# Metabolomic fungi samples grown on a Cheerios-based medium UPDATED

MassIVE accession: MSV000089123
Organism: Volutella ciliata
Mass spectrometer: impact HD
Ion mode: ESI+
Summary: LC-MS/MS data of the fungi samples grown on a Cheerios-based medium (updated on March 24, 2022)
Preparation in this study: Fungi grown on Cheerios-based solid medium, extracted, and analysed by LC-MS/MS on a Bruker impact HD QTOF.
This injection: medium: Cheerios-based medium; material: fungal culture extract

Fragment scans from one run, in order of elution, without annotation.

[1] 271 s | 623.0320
123.040/5, 269.934/5, 331.956/7, 333.952/5, 351.962/5, 393.965/11, 395.965/5, 413.979/12,
415.969/11, 455.984/15, 457.987/5, 475.990/17, 477.988/25, 540.005/82, 541.013/9, 558.016/29,
559.016/4, 623.032/100

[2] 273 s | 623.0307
123.041/7, 289.945/5, 331.953/10, 351.961/5, 393.971/11, 395.962/4, 413.974/10, 415.971/9,
437.196/16, 438.196/6, 455.988/15, 457.987/6, 475.996/14, 477.990/29, 540.005/78, 541.007/8,
558.016/23, 623.032/100

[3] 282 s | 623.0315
97.064/5, 123.041/5, 125.992/4, 137.057/4, 289.942/4, 291.937/4, 331.954/9, 351.957/8,
393.973/17, 413.977/8, 415.975/9, 455.990/10, 475.992/16, 477.990/36, 540.005/72, 541.012/11,
558.017/24, 623.033/100

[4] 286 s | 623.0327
123.040/8, 123.079/7, 237.112/5, 289.940/5, 331.952/11, 351.960/10, 393.969/19, 413.976/16,
415.972/12, 455.992/14, 457.981/5, 475.994/14, 477.988/40, 540.005/86, 541.006/7, 558.017/30,
559.023/5, 623.032/100

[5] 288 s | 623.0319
123.040/7, 193.084/4, 269.938/4, 323.147/4, 331.955/8, 351.958/5, 393.970/15, 413.975/10,
415.973/11, 455.991/19, 475.997/13, 477.987/28, 478.981/5, 540.005/74, 541.009/12, 558.016/25,
559.029/4, 623.033/100

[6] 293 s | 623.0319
123.042/5, 137.056/6, 289.947/6, 291.937/5, 329.961/4, 331.954/10, 351.960/6, 393.974/14,
413.976/7, 415.972/10, 455.987/13, 457.987/5, 475.996/12, 477.991/24, 540.006/81, 541.007/8,
558.018/16, 623.034/100

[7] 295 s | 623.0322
193.083/6, 222.150/6, 289.942/6, 291.940/4, 331.955/7, 353.951/4, 393.973/15, 413.979/9,
415.971/11, 455.986/14, 457.985/5, 475.992/14, 477.989/32, 478.997/4, 540.006/83, 541.006/11,
558.014/27, 623.031/100

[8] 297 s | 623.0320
181.083/5, 237.110/5, 289.944/6, 300.171/7, 323.147/5, 329.956/4, 331.955/6, 393.969/12,
413.977/14, 415.975/8, 455.983/19, 457.986/4, 475.991/15, 477.989/33, 540.007/76, 541.003/5,
558.014/32, 623.031/100

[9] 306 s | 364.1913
109.101/5, 123.077/4, 123.115/5, 137.092/4, 145.065/6, 146.060/7, 233.082/4, 346.181/100,
347.186/19, 364.190/75

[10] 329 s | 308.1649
91.053/12, 123.079/9, 144.044/7, 158.060/10, 174.092/7, 186.092/16, 205.088/6, 206.096/6,
228.176/6, 232.075/12, 234.092/16, 242.155/20, 256.170/49, 257.174/11, 274.178/11, 290.154/100,
291.156/22, 308.165/14

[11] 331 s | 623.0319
123.041/6, 123.081/6, 181.084/5, 267.123/6, 290.928/5, 331.959/11, 351.962/8, 393.969/22,
413.977/16, 415.970/11, 455.986/13, 457.981/6, 475.990/17, 477.987/29, 540.005/86, 541.006/11,
558.019/24, 623.031/100

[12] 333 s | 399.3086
107.048/4, 109.064/3, 121.101/2, 123.041/2, 123.080/3, 137.058/3, 180.064/4, 193.083/2,
207.100/3, 250.086/4, 251.093/2, 348.196/40, 349.198/11, 350.205/2, 366.204/5, 367.210/2,
397.291/2, 399.309/100

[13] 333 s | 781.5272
97.064/15, 99.043/10, 123.041/14, 123.079/27, 137.056/15, 139.072/11, 181.085/19, 184.072/83,
195.096/14, 197.082/21, 237.107/10, 279.118/11, 327.147/9, 347.182/10, 385.185/10, 403.193/12,
419.248/10, 781.528/100

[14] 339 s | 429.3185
95.084/8, 107.086/9, 109.065/8, 109.102/10, 111.044/15, 121.101/9, 123.042/12, 123.079/14,
137.058/11, 139.075/7, 149.096/6, 151.072/9, 159.114/6, 179.070/7, 195.093/7, 209.079/8,
412.173/6, 429.319/100

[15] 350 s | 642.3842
123.080/27, 137.057/25, 177.088/25, 178.086/26, 209.080/34, 231.104/26, 255.120/24, 264.124/30,
274.106/48, 292.119/38, 318.095/49, 320.114/81, 330.170/27, 336.108/44, 364.102/100, 374.159/36,
376.175/41, 382.115/78

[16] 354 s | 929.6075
123.040/6, 123.080/8, 137.057/10, 181.084/7, 253.100/5, 325.168/4, 409.223/4, 473.236/7,
474.283/45, 475.281/11, 476.300/100, 477.238/6, 477.302/19, 497.239/4, 499.248/9, 511.255/4,
543.338/9

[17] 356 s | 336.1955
95.084/8, 109.065/5, 109.101/9, 115.075/6, 123.078/9, 137.059/8, 149.130/7, 172.078/5,
228.139/6, 277.142/13, 279.121/8, 284.202/100, 285.205/26, 302.213/23, 303.219/5, 318.183/9,
319.187/6, 336.192/5

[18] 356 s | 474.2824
123.038/9, 123.080/11, 133.065/6, 137.098/6, 139.077/9, 163.112/6, 173.129/6, 181.082/7,
181.120/6, 185.081/6, 191.106/8, 197.077/9, 209.079/11, 237.111/6, 255.117/8, 418.218/10,
420.235/7, 474.285/100

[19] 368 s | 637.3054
123.042/7, 123.077/5, 147.115/6, 153.053/5, 193.083/6, 239.045/6, 319.146/9, 323.146/6,
329.159/5, 337.023/39, 393.086/44, 394.088/6, 469.112/12, 525.181/35, 526.187/10, 581.245/100,
582.249/23, 637.305/24

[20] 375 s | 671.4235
123.041/3, 137.057/2, 151.072/2, 181.082/2, 360.214/35, 361.216/8, 362.219/2, 407.240/38,
408.245/6, 615.360/5, 669.410/3, 671.424/100

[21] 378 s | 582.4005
136.075/9, 169.049/20, 202.122/18, 204.138/28, 230.117/84, 231.120/13, 232.133/100, 233.136/17,
248.128/24, 258.113/16, 260.129/14, 276.123/85, 277.126/15, 278.136/10, 294.133/32, 304.118/37,
322.129/56, 323.133/12

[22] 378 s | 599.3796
169.049/20, 204.138/17, 230.117/65, 231.121/12, 232.133/100, 233.137/17, 248.127/16, 260.127/16,
276.123/78, 278.138/15, 294.134/41, 304.119/45, 305.120/13, 322.128/94, 323.133/19, 331.153/22,
378.192/27, 548.321/32

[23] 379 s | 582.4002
169.050/10, 179.033/29, 202.123/16, 204.137/19, 230.117/100, 231.120/14, 232.132/60, 248.127/18,
258.112/16, 260.092/14, 274.108/17, 276.123/69, 277.126/14, 294.135/18, 302.103/56, 303.108/13,
304.117/21, 322.128/30

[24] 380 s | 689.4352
123.040/2, 123.081/1, 137.055/2, 181.085/2, 195.097/2, 209.077/2, 329.158/3, 353.177/3,
369.187/1, 381.177/2, 385.185/2, 517.328/3, 518.326/2, 629.416/4, 633.375/5, 634.375/2,
687.492/2, 689.435/100

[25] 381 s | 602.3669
121.064/9, 123.042/20, 123.079/11, 137.057/9, 195.099/12, 209.079/8, 237.093/12, 251.105/15,
255.121/12, 267.119/8, 279.104/18, 283.117/9, 307.097/10, 329.158/15, 353.174/30, 543.375/8,
546.304/17, 602.367/100

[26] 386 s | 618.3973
105.034/6, 123.041/6, 137.058/5, 181.083/5, 195.098/5, 197.078/4, 209.077/4, 295.097/7,
313.164/4, 329.156/5, 475.989/4, 477.991/9, 540.004/16, 558.014/8, 560.320/5, 562.333/7,
616.381/47, 618.397/100

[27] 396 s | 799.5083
123.041/2, 137.058/2, 151.073/5, 181.082/2, 184.072/12, 209.077/2, 219.123/4, 279.156/9,
360.217/2, 407.241/45, 408.245/10, 488.298/33, 489.301/11, 490.295/2, 663.410/13, 664.410/6,
799.509/100

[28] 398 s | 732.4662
602.331/1, 676.403/5, 677.407/2, 730.451/8, 732.466/100

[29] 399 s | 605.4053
123.042/25, 123.082/19, 181.085/22, 193.087/20, 197.081/20, 209.077/20, 249.092/23, 251.103/23,
263.107/41, 267.104/21, 281.117/100, 291.102/39, 309.111/72, 329.157/20, 355.192/29, 365.178/24,
602.476/18, 603.462/32

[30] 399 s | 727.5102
284.128/43, 286.144/28, 302.140/47, 330.133/70, 332.146/18, 348.145/59, 358.130/23, 358.202/18,
374.124/20, 376.139/100, 386.198/43, 394.151/32, 404.209/27, 450.215/22, 506.276/26, 674.388/85,
675.392/30, 676.406/93

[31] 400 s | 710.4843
256.132/30, 284.127/95, 285.132/26, 300.122/27, 302.139/55, 312.124/23, 328.118/33, 330.134/77,
346.130/29, 348.145/36, 358.201/82, 359.206/29, 374.122/59, 376.140/56, 386.196/100, 387.200/28,
430.186/23, 460.270/45

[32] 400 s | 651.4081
223.094/2, 279.156/4, 521.269/1, 593.330/3, 595.344/8, 596.348/2, 649.393/35, 651.408/100

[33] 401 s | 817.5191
123.041/6, 137.057/5, 179.104/2, 181.083/3, 195.099/4, 197.077/4, 209.079/5, 237.109/4,
251.124/3, 253.107/3, 253.137/3, 255.119/4, 311.150/3, 443.229/4, 813.522/2, 814.526/4,
815.534/4, 817.521/100

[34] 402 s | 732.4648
123.041/4, 137.056/3, 181.083/3, 195.097/3, 197.078/3, 211.094/2, 223.093/2, 237.111/2,
255.119/2, 329.158/3, 385.180/2, 387.198/3, 477.320/3, 672.445/2, 674.390/3, 676.405/4,
730.452/34, 732.466/100

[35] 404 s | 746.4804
477.318/4, 688.404/5, 690.417/5, 744.466/85, 746.480/100

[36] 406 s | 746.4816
123.040/7, 353.156/7, 355.169/4, 357.152/6, 685.469/4, 688.403/4, 690.414/5, 744.466/90,
746.481/100

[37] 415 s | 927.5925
123.041/2, 151.071/4, 181.082/3, 197.078/3, 219.123/5, 251.124/2, 266.148/5, 279.155/6,
347.208/3, 407.240/24, 408.246/5, 409.248/2, 501.231/2, 616.379/16, 617.385/6, 663.407/5,
664.416/3, 927.590/100

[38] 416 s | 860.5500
804.489/3, 805.487/1, 858.534/8, 860.550/100

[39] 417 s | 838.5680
338.138/21, 356.150/35, 374.161/20, 384.144/51, 385.146/13, 402.155/100, 403.159/22, 420.166/31,
430.152/23, 440.207/18, 448.160/47, 458.218/42, 459.220/12, 476.228/13, 504.223/25, 514.281/32,
515.284/13, 634.361/12

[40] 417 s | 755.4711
123.041/3, 137.058/2, 184.072/8, 197.079/2, 237.107/3, 257.081/2, 301.071/2, 319.081/3,
357.133/2, 365.086/2, 369.189/2, 375.143/2, 403.211/2, 431.205/2, 433.222/2, 699.412/4,
753.455/4, 755.471/100

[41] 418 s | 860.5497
804.488/3, 805.493/1, 858.535/32, 860.549/100

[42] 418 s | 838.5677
338.140/41, 356.150/40, 374.160/19, 384.144/51, 402.156/100, 403.159/17, 412.212/14, 420.166/23,
430.149/19, 440.207/23, 448.160/45, 458.216/43, 459.218/18, 486.287/16, 504.226/17, 514.282/32,
515.284/13, 532.291/13

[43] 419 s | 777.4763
123.041/2, 137.057/2, 195.101/2, 197.078/1, 209.078/3, 255.120/1, 277.108/2, 295.114/2,
321.104/2, 403.190/2, 714.490/2, 715.504/2, 721.413/5, 723.430/5, 724.434/2, 774.514/11,
775.515/9, 777.477/100

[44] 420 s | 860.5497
123.041/2, 163.110/1, 237.110/2, 267.125/1, 415.176/14, 416.176/2, 471.240/11, 472.241/3,
527.300/13, 528.304/5, 563.229/3, 581.239/2, 619.293/2, 675.354/2, 731.419/2, 804.487/3,
858.536/14, 860.550/100

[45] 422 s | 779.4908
721.411/4, 723.429/4, 777.476/64, 779.491/100

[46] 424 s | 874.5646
872.550/82, 874.564/100

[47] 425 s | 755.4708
123.040/3, 137.057/1, 181.083/1, 184.072/4, 195.099/2, 209.078/2, 229.086/2, 257.080/3,
331.155/2, 359.146/1, 377.159/1, 397.184/1, 405.228/2, 433.222/2, 699.410/4, 700.412/2,
753.451/2, 755.470/100

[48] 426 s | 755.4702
123.042/3, 137.058/1, 181.082/1, 184.074/4, 193.083/1, 195.098/1, 207.098/1, 209.075/2,
237.109/2, 251.127/1, 253.104/1, 255.118/2, 267.124/2, 397.180/1, 699.408/4, 700.414/1,
753.451/3, 755.470/100

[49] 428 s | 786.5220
123.041/7, 184.074/7, 255.120/5, 269.081/14, 300.159/6, 343.155/9, 346.165/18, 364.175/5,
371.148/5, 387.198/4, 417.227/13, 445.222/9, 491.303/7, 519.293/7, 726.490/12, 727.499/11,
735.429/11, 786.512/100

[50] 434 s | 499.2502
123.041/100, 123.080/31, 137.057/35, 179.102/38, 181.084/45, 195.099/92, 197.079/35, 209.079/38,
223.091/40, 235.130/30, 237.110/42, 251.124/43, 253.106/41, 255.120/36, 267.120/32, 295.153/31,
309.165/29, 499.253/37

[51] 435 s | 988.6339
123.041/1, 932.577/1, 933.578/1, 986.620/9, 988.634/100

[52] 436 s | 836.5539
123.041/7, 484.271/6, 486.284/4, 512.264/6, 558.343/5, 586.337/8, 587.345/4, 604.349/3,
632.342/6, 632.419/7, 660.411/7, 688.403/29, 689.413/14, 690.408/4, 734.486/9, 762.481/5,
763.487/3, 836.554/100

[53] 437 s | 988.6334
932.576/1, 986.619/17, 988.634/100

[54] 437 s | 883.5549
121.062/1, 123.041/3, 123.081/1, 137.057/2, 181.079/2, 195.096/2, 197.077/1, 209.079/2,
211.092/1, 223.095/2, 237.110/1, 255.119/2, 311.146/2, 483.233/2, 827.484/2, 881.536/11,
881.632/4, 883.556/100

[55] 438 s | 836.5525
209.078/4, 484.267/4, 486.283/4, 490.316/3, 512.264/4, 513.275/3, 558.341/3, 586.338/9,
587.338/5, 632.346/4, 660.408/4, 688.407/23, 689.411/10, 734.481/9, 735.488/5, 762.477/4,
763.484/3, 836.552/100

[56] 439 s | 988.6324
123.041/3, 137.059/2, 195.101/2, 209.076/2, 986.619/38, 988.634/100

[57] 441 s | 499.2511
123.041/100, 137.056/54, 181.083/71, 183.062/30, 193.083/30, 195.097/41, 197.078/27, 209.080/31,
223.094/36, 235.129/27, 237.110/51, 251.122/35, 253.105/28, 255.119/32, 267.121/37, 295.151/28,
497.264/30, 499.252/29

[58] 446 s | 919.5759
123.041/1, 209.077/1, 237.108/1, 255.122/1, 267.124/1, 863.512/3, 864.514/1, 919.575/100

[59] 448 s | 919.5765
863.514/3, 864.519/1, 865.518/1, 916.609/1, 917.619/1, 919.577/100

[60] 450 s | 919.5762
266.148/1, 279.158/1, 863.512/2, 864.515/1, 916.612/1, 917.616/1, 919.576/100

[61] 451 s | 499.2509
121.062/23, 122.095/44, 123.041/100, 137.055/36, 179.068/21, 181.084/73, 183.064/25, 193.086/30,
195.097/36, 197.078/33, 209.077/56, 223.093/23, 235.133/22, 237.109/45, 253.104/30, 255.120/37,
267.121/28, 295.150/38

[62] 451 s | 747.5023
123.041/2, 137.058/2, 181.084/2, 195.101/2, 197.075/2, 237.108/2, 255.119/3, 329.159/3,
369.191/2, 385.184/3, 387.200/5, 399.196/2, 443.229/2, 688.521/3, 689.516/2, 691.440/2,
745.485/12, 747.503/100

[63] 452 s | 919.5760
123.043/1, 137.057/1, 151.071/1, 193.083/1, 195.100/1, 197.079/1, 209.081/1, 211.093/1,
237.106/1, 255.123/1, 415.200/1, 443.222/1, 863.519/3, 864.520/1, 916.616/3, 917.621/2,
919.576/100

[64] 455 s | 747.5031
123.041/5, 137.057/2, 183.064/2, 193.084/2, 197.078/3, 237.108/3, 253.141/2, 255.122/3,
295.150/2, 329.156/3, 385.182/4, 387.201/2, 443.229/2, 691.442/4, 693.456/3, 744.547/3,
745.486/9, 747.502/100

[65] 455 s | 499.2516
122.096/32, 123.041/100, 137.057/35, 179.104/34, 181.083/63, 183.061/29, 193.086/22, 195.098/42,
197.080/38, 209.078/23, 223.093/57, 235.130/26, 237.108/48, 253.108/23, 255.121/31, 295.153/31,
497.271/24, 499.251/38

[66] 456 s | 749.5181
122.095/2, 123.042/4, 181.084/2, 197.077/3, 209.077/2, 211.094/2, 253.103/2, 255.118/4,
329.156/3, 369.184/2, 385.182/3, 441.209/2, 691.437/2, 693.451/2, 746.499/2, 747.419/2,
747.503/34, 749.518/100

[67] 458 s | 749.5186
123.041/3, 137.057/3, 181.082/2, 195.099/2, 197.079/2, 205.087/4, 223.096/2, 233.082/2,
251.089/8, 255.119/4, 269.101/3, 329.154/2, 575.353/4, 687.482/2, 688.486/2, 693.458/3,
747.503/43, 749.519/100

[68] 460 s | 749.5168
123.040/5, 181.083/3, 195.100/2, 197.077/3, 205.087/4, 251.091/13, 255.120/4, 269.102/6,
311.146/3, 329.155/3, 385.184/3, 387.197/3, 635.373/3, 687.482/7, 688.507/3, 693.459/2,
747.502/48, 749.518/100

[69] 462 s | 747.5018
123.040/7, 137.055/6, 195.099/7, 223.094/6, 233.081/9, 251.092/19, 252.096/6, 255.117/6,
269.101/29, 329.158/6, 385.182/9, 387.197/7, 575.352/8, 687.481/17, 688.484/7, 744.537/22,
745.543/15, 747.504/100

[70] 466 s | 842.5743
123.039/10, 179.069/5, 181.082/10, 195.100/7, 197.075/5, 209.079/5, 237.107/7, 251.128/6,
267.119/5, 283.110/4, 295.152/5, 346.162/13, 455.219/6, 483.254/5, 761.605/5, 782.554/10,
783.558/10, 842.573/100

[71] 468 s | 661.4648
123.041/4, 137.056/4, 179.068/5, 181.084/5, 207.066/7, 209.080/4, 225.076/32, 226.080/5,
255.122/5, 329.159/7, 377.193/5, 489.320/10, 549.341/8, 601.442/17, 602.450/7, 658.502/15,
659.501/10, 661.466/100

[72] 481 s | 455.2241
121.061/80, 122.096/52, 123.039/100, 137.057/47, 179.066/46, 181.085/46, 193.082/46, 195.099/48,
209.078/75, 221.113/33, 223.096/55, 237.111/42, 255.121/33, 267.118/50, 325.162/33, 453.212/37,
453.246/29, 455.220/50

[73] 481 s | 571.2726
121.062/32, 122.096/58, 123.041/100, 137.058/44, 179.067/28, 181.081/65, 193.084/30, 195.099/50,
197.079/47, 207.098/30, 211.094/29, 223.092/27, 237.110/61, 253.137/27, 255.118/62, 313.164/57,
325.160/35, 329.155/65

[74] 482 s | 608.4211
122.096/9, 123.040/8, 137.058/8, 153.053/6, 181.084/10, 193.083/6, 195.097/5, 211.095/5,
253.102/5, 255.116/6, 265.106/6, 295.150/6, 311.145/5, 313.158/6, 323.149/7, 605.424/20,
606.424/10, 608.419/100
